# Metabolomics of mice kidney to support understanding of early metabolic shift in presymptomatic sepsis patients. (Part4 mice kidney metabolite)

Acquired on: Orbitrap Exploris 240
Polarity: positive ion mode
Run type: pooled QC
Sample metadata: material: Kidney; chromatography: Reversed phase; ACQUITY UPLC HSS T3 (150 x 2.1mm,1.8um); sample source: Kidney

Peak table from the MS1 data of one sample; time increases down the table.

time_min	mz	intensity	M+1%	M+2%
7.50	797.845	6.5e5	-	-
7.51	562.908	2.1e6	-	-
7.51	709.381	1.0e6	-	-
7.51	786.415	8.2e5	-	-
7.51	203.086	7.8e5	-	-
7.52	948.751	4.7e5	-	-
7.52	797.982	3.6e5	-	-
7.55	783.838	6.8e5	-	-
7.56	212.165	1.2e6	-	-
7.56	163.060	3.1e5	-	-
7.57	158.027	1.4e6	-	-
7.57	236.072	1.3e6	-	-
7.57	83.085	4.4e5	-	-
7.57	879.355	3.3e5	-	-
7.59	109.065	5.2e5	-	-
7.59	823.453	4.4e5	-	-
7.59	823.250	4.2e5	-	-
7.59	823.052	4.0e5	-	-
7.59	151.112	3.8e5	-	-
7.60	214.180	1.8e6	-	-
7.60	619.855	1.2e6	-	-
7.60	347.170	1.1e6	-	-
7.60	268.188	8.3e5	-	-
7.60	743.826	8.2e5	-	-
7.60	743.626	6.1e5	-	-
7.61	799.048	2.1e6	-	-
7.61	878.751	2.0e6	-	-
7.61	798.865	1.9e6	-	-
7.61	799.140	1.8e6	-	-
7.61	878.551	1.5e6	55	-
7.61	878.649	1.4e6	-	-
7.61	798.775	1.4e6	-	-
7.61	878.954	1.2e6	-	-
7.61	207.138	8.6e5	-	-
7.61	732.545	5.4e5	-	-
7.62	203.128	1.4e6	-	-
7.62	799.231	9.5e5	-	-
7.62	703.415	6.3e5	113	-
7.62	225.110	5.8e5	-	-
7.62	732.628	5.5e5	-	-
7.62	238.178	4.0e5	-	-
7.63	181.122	8.9e5	-	-
7.63	461.291	6.8e5	-	-
7.64	527.331	9.4e5	-	-
7.64	505.317	8.3e5	-	-
7.64	483.304	8.0e5	-	-
7.64	804.714	4.2e5	-	-
7.64	169.122	3.0e5	-	-
7.65	381.254	1.2e6	-	-
7.65	831.040	6.4e5	-	-
7.65	549.344	6.2e5	-	-
7.65	591.180	5.0e5	-	-
7.66	687.209	1.6e6	-	-
7.66	205.143	1.3e6	-	-
7.66	585.897	1.3e6	-	-
7.66	687.042	1.2e6	86	-
7.66	586.041	1.2e6	-	-
7.66	824.449	1.1e6	-	-
7.66	586.183	9.9e5	-	-
7.66	824.249	9.3e5	-	-
7.66	687.544	8.6e5	-	-
7.66	824.851	8.2e5	-	-
7.66	223.133	8.0e5	-	-
7.66	75.950	7.1e5	-	-
7.66	692.365	6.8e5	-	-
7.66	830.834	6.5e5	-	-
7.66	186.149	6.3e5	-	-
7.66	692.532	5.5e5	-	-
7.66	686.876	5.5e5	-	-
7.67	257.222	1.3e6	-	-
7.67	315.134	7.1e5	-	-
7.67	144.138	7.1e5	-	-
7.67	337.116	7.0e5	-	-
7.67	241.141	6.0e5	-	-
7.67	187.133	3.7e5	-	-
7.67	201.149	3.3e5	-	-
7.69	163.075	1.0e6	-	-
7.69	708.422	9.6e5	-	-
7.69	384.296	8.8e5	-	-
7.69	367.269	6.8e5	-	-
7.70	822.224	5.2e5	-	-
7.70	239.128	3.2e5	-	-
7.71	245.175	2.6e5	-	-
7.72	217.122	1.9e6	-	-
7.72	259.238	1.5e6	-	-
7.72	200.165	5.3e5	-	-
7.72	267.195	4.8e5	-	-
7.72	281.173	3.7e5	-	-
7.72	161.096	2.7e5	-	-
7.73	339.054	1.4e6	-	-
7.73	300.061	5.2e5	-	-
7.73	313.078	4.6e5	-	-
7.73	233.117	4.4e5	-	-
7.73	183.102	2.6e5	-	-
7.74	378.212	1.2e6	-	-
7.74	495.224	1.1e6	-	-
7.74	297.046	5.6e5	-	-
7.74	192.138	4.4e5	-	-
7.75	891.458	1.8e6	67	-
7.75	891.357	1.7e6	59	-
7.75	810.872	1.3e6	-	-
7.75	113.060	9.9e5	-	-
7.75	304.176	8.3e5	-	-
7.75	246.222	4.2e5	-	-
7.75	199.180	3.5e5	-	-
7.76	266.152	2.1e6	15	-
7.76	891.558	1.9e6	-	-
7.76	810.508	1.9e6	-	-
7.76	891.657	1.7e6	-	-
7.76	810.781	1.6e6	-	-
7.76	149.023	1.6e6	-	-
7.76	298.178	1.5e6	-	-
7.76	810.690	1.3e6	-	-
7.76	243.195	1.3e6	-	-
7.76	177.055	1.3e6	-	-
7.76	891.758	1.2e6	-	-
7.76	242.211	1.0e6	-	-
7.76	249.148	9.4e5	-	-
7.76	227.212	7.2e5	-	-
7.76	891.256	6.7e5	-	-
7.76	95.085	6.6e5	-	-
7.76	810.962	5.9e5	-	-
7.76	90.977	3.9e5	-	-
7.76	97.101	3.9e5	-	-
7.76	382.837	2.5e5	-	-
7.76	139.112	2.4e5	-	-
7.77	109.101	1.6e6	-	-
7.77	810.417	8.5e5	-	-
7.77	810.326	7.3e5	-	-
7.77	235.133	5.7e5	-	-
7.79	241.177	8.5e5	-	-
7.79	127.112	5.4e5	-	-
7.79	255.158	4.5e5	-	-
7.80	195.138	3.4e5	-	-
7.81	236.907	3.0e5	-	-
7.81	217.144	2.9e5	-	-
7.82	175.112	8.2e5	-	-
7.82	346.222	8.0e5	-	-
7.82	191.164	5.3e5	-	-
7.82	304.894	4.4e5	-	-
7.82	227.164	4.2e5	-	-
7.82	219.138	3.8e5	-	-
7.83	448.218	2.0e6	-	-
7.83	237.079	1.9e6	-	-
7.83	264.055	1.7e6	-	-
7.83	265.053	1.3e6	-	-
7.83	207.032	1.1e6	-	-
7.83	239.059	7.8e5	-	-
7.83	279.030	7.3e5	-	-
7.84	237.157	6.0e5	-	-
7.84	215.164	4.4e5	-	-
7.84	241.141	3.8e5	-	-
7.84	183.138	3.0e5	-	-
7.84	201.149	2.8e5	-	-
7.85	265.104	9.6e5	-	-
7.85	170.154	7.2e5	-	-
7.85	308.170	5.9e5	-	-
7.85	81.070	5.4e5	-	-
7.85	237.146	5.0e5	-	-
7.85	137.132	3.1e5	-	-
7.85	100.076	2.5e5	-	-
7.86	317.243	6.9e5	-	-
7.86	102.091	3.6e5	-	-
7.86	185.154	2.6e5	-	-
7.88	174.992	1.5e6	-	-
7.88	534.255	1.1e6	-	-
7.88	348.990	6.7e5	-	-
7.88	98.984	6.7e5	-	-
7.88	350.987	6.7e5	-	-
7.88	254.994	5.5e5	-	-
7.88	176.989	4.2e5	-	-
7.90	244.206	3.5e5	-	-
7.91	398.241	3.3e5	-	-
7.91	226.123	3.1e5	-	-
7.92	308.186	3.2e5	-	-
7.93	266.139	1.0e6	15	-
7.93	202.180	6.8e5	-	-
7.93	197.154	3.1e5	-	-
7.93	248.128	3.1e5	-	-
7.94	242.211	5.0e5	-	-
7.95	620.292	8.8e5	-	-
7.96	369.384	3.1e5	-	-
7.97	225.149	1.4e6	-	-
7.97	396.274	3.5e5	-	-
7.97	277.179	3.3e5	-	-
7.97	203.128	2.8e5	-	-
7.97	217.143	2.5e5	-	-
7.97	194.115	2.5e5	-	-
7.98	81.070	1.3e6	-	-
7.98	139.148	1.2e6	-	-
7.98	177.127	8.7e5	-	-
7.98	179.107	8.1e5	-	-
7.98	135.080	6.8e5	-	-
7.98	309.204	6.2e5	-	-
7.98	97.101	5.2e5	-	-
7.98	427.317	3.5e5	-	-
7.98	187.148	3.2e5	-	-
7.98	255.136	2.9e5	-	-
7.98	205.159	2.7e5	-	-
8.00	213.149	2.9e5	-	-
8.02	225.196	1.3e6	-	-
8.02	371.241	1.2e6	-	-
8.02	209.154	1.1e6	-	-
8.02	228.269	7.7e5	-	-
8.02	376.298	6.0e5	-	-
8.02	534.291	3.4e5	-	-
8.02	285.206	2.5e5	-	-
8.03	295.190	4.5e5	-	-
8.03	490.265	3.7e5	-	-
8.03	297.242	2.4e5	-	-
8.04	299.062	7.9e5	20	-
8.04	198.185	6.9e5	-	-
8.04	381.298	4.2e5	-	-
8.04	313.077	3.2e5	-	-
8.04	73.084	2.6e5	-	-
8.06	288.290	1.0e6	-	-
8.06	384.275	3.3e5	-	-
8.07	227.201	7.1e5	-	-
8.07	319.175	3.8e5	-	-
8.07	223.169	3.0e5	-	-
8.07	210.185	2.8e5	-	-
8.07	700.729	2.5e5	104	-
8.08	249.206	1.6e6	16	-
8.08	302.269	1.3e6	-	-
8.08	437.194	7.8e5	30	-
8.08	119.086	7.7e5	-	-
8.08	446.254	7.6e5	-	-
8.08	460.270	4.4e5	-	-
8.08	184.170	3.7e5	-	-
8.08	173.154	3.6e5	-	-
8.08	281.138	3.4e5	-	-
8.08	453.168	2.8e5	-	-
8.08	488.301	2.7e5	-	-
8.09	616.177	2.1e6	35	-
8.09	219.138	8.6e5	-	-
8.09	620.364	3.2e5	-	-
8.09	271.188	3.0e5	-	-
8.10	254.212	4.2e5	-	-
8.10	87.077	2.8e5	-	-
8.10	272.222	2.7e5	-	-
8.11	230.248	6.7e5	-	-
8.11	214.253	5.2e5	-	-
8.11	485.811	4.9e5	-	-
8.11	217.122	4.6e5	-	-
8.11	294.920	2.6e5	-	-
8.11	137.046	2.4e5	-	-
8.12	225.128	4.3e5	-	-
8.12	331.217	3.4e5	-	-
8.12	283.188	2.9e5	-	-
8.14	171.102	1.9e6	-	-
8.14	189.112	7.7e5	-	-
8.14	129.055	7.4e5	-	-
8.14	430.347	7.0e5	-	-
8.14	706.328	5.0e5	-	-
8.14	253.180	4.8e5	-	-
8.14	143.070	3.8e5	-	-
8.14	377.300	2.8e5	-	-
8.15	209.154	1.7e6	13	-
8.15	249.146	9.7e5	-	-
8.15	177.127	4.4e5	-	-
8.15	135.117	4.2e5	-	-
8.15	253.141	3.1e5	-	-
8.15	219.174	3.0e5	-	-
8.15	200.237	2.9e5	-	-
8.15	153.127	2.9e5	-	-
8.15	149.132	2.7e5	-	-
8.16	278.209	1.2e6	20	-
8.16	221.117	1.2e6	-	-
8.16	135.080	1.1e6	-	-
8.16	290.269	1.1e6	-	-
8.16	277.180	1.0e6	-	-
8.16	310.235	7.3e5	-	-
8.16	149.096	5.9e5	-	-
8.16	201.127	4.6e5	-	-
8.16	385.136	4.3e5	-	-
8.16	294.206	4.0e5	-	-
8.16	149.060	2.5e5	-	-
8.18	387.193	4.2e5	-	-
8.21	252.172	3.5e5	-	-
8.21	223.075	3.4e5	-	-
8.22	347.126	1.2e6	24	-
8.22	311.128	5.4e5	-	-
8.22	451.353	2.4e5	-	-
8.23	230.248	3.7e5	-	-
8.24	177.055	8.1e5	-	-
8.24	237.079	5.9e5	-	-
8.24	251.127	4.7e5	-	-
8.24	203.143	4.4e5	-	-
8.24	163.039	4.2e5	-	-
8.24	129.127	2.8e5	-	-
8.26	239.162	8.9e5	-	-
8.26	263.082	5.7e5	-	-
8.27	601.375	1.6e6	-	-
8.27	111.117	9.5e5	-	-
8.27	229.143	9.0e5	-	-
8.27	304.300	7.0e5	-	-
8.27	99.008	4.5e5	-	-
8.27	342.170	2.4e5	-	-
8.27	343.209	2.4e5	-	-
8.28	535.336	2.0e6	51	-
8.28	337.075	1.9e6	22	-
8.28	513.322	1.8e6	61	-
8.28	491.309	1.6e6	64	-
8.28	224.062	1.5e6	-	-
8.28	299.062	1.4e6	-	-
8.28	225.061	1.2e6	-	-
8.28	332.120	1.1e6	-	-
8.28	469.296	1.1e6	58	-
8.28	298.082	1.1e6	-	-
8.28	299.078	7.7e5	-	-
8.28	346.135	4.9e5	-	-
8.28	430.889	4.9e5	-	-
8.28	432.885	4.6e5	-	-
8.28	225.043	3.1e5	-	-
8.28	452.870	2.4e5	-	-
8.29	288.253	1.7e6	17	-
8.29	288.290	1.6e6	16	-
8.29	447.283	8.2e5	-	-
8.29	268.227	7.3e5	-	-
8.29	744.453	6.0e5	-	-
8.29	700.427	5.2e5	-	-
8.29	788.479	5.1e5	-	-
8.29	832.506	3.9e5	-	-
8.29	251.200	2.6e5	-	-
8.30	656.401	4.4e5	-	-
8.30	612.374	3.2e5	-	-
8.30	568.347	2.8e5	-	-
8.31	567.364	3.9e5	-	-
8.32	325.201	5.3e5	-	-
8.32	185.154	4.1e5	-	-
8.32	689.427	4.1e5	71	-
8.32	167.143	3.3e5	-	-
8.32	711.440	2.9e5	69	-
8.33	623.388	1.9e6	69	-
8.33	645.401	1.4e6	67	-
8.33	667.414	8.4e5	60	-
8.33	337.271	3.4e5	-	-
8.34	249.183	1.2e6	-	-
8.34	209.190	1.1e6	16	-
8.34	191.179	1.0e6	-	-
8.34	135.117	5.2e5	-	-
8.34	153.127	3.8e5	-	-
8.35	310.201	6.6e5	-	-
8.35	315.157	3.2e5	-	-
8.37	294.206	1.1e6	-	-
8.37	876.532	8.9e5	47	-
8.37	920.558	5.9e5	48	-
8.37	221.117	4.9e5	-	-
8.37	272.258	4.0e5	-	-
8.37	460.782	3.2e5	-	-
8.37	964.585	2.7e5	-	-
8.37	237.185	2.6e5	-	-
8.37	307.248	2.5e5	-	-
8.38	788.480	1.7e6	49	14
8.38	231.159	1.4e6	-	-
8.38	425.270	1.4e6	47	-
8.38	832.506	1.2e6	52	-
8.38	403.257	7.5e5	55	-
8.38	175.096	7.3e5	-	-
8.38	101.023	4.5e5	-	-
8.38	119.034	4.3e5	-	-
8.38	438.769	2.7e5	-	-
8.38	253.141	2.6e5	-	-
8.38	392.244	2.5e5	-	-
8.39	700.427	2.1e6	39	10
8.39	656.401	2.1e6	35	-
8.39	744.453	2.1e6	41	15
8.39	612.375	1.7e6	31	-
8.39	568.348	1.2e6	36	-
8.39	436.270	3.7e5	-	-
8.39	269.173	3.3e5	-	-
8.39	416.757	2.6e5	-	-
8.40	309.206	1.7e6	-	-
8.40	524.322	8.7e5	39	-
8.40	480.296	5.5e5	36	-
8.42	367.257	4.2e5	-	-
8.43	330.227	3.7e5	-	-
8.44	239.164	1.7e6	15	-
8.44	205.159	7.8e5	-	-
8.44	183.102	5.4e5	-	-
8.44	135.080	4.1e5	-	-
8.44	256.191	3.5e5	-	-
8.44	165.091	2.5e5	-	-
8.45	310.201	8.0e5	18	-
8.45	368.301	4.0e5	-	-
8.46	198.185	9.1e5	-	-
8.48	301.249	5.7e5	-	-
8.48	307.248	2.4e5	-	-
8.49	291.196	1.1e6	18	-
8.49	331.188	9.2e5	17	-
8.49	165.055	3.7e5	-	-
8.49	253.143	2.9e5	-	-
8.49	197.081	2.6e5	-	-
8.50	365.278	7.5e5	-	-
8.50	240.232	3.3e5	-	-
8.51	186.185	3.3e5	-	-
8.52	203.107	1.7e6	13	-
8.52	280.248	7.5e5	-	-
8.52	263.222	4.9e5	-	-
8.52	294.206	4.2e5	-	-
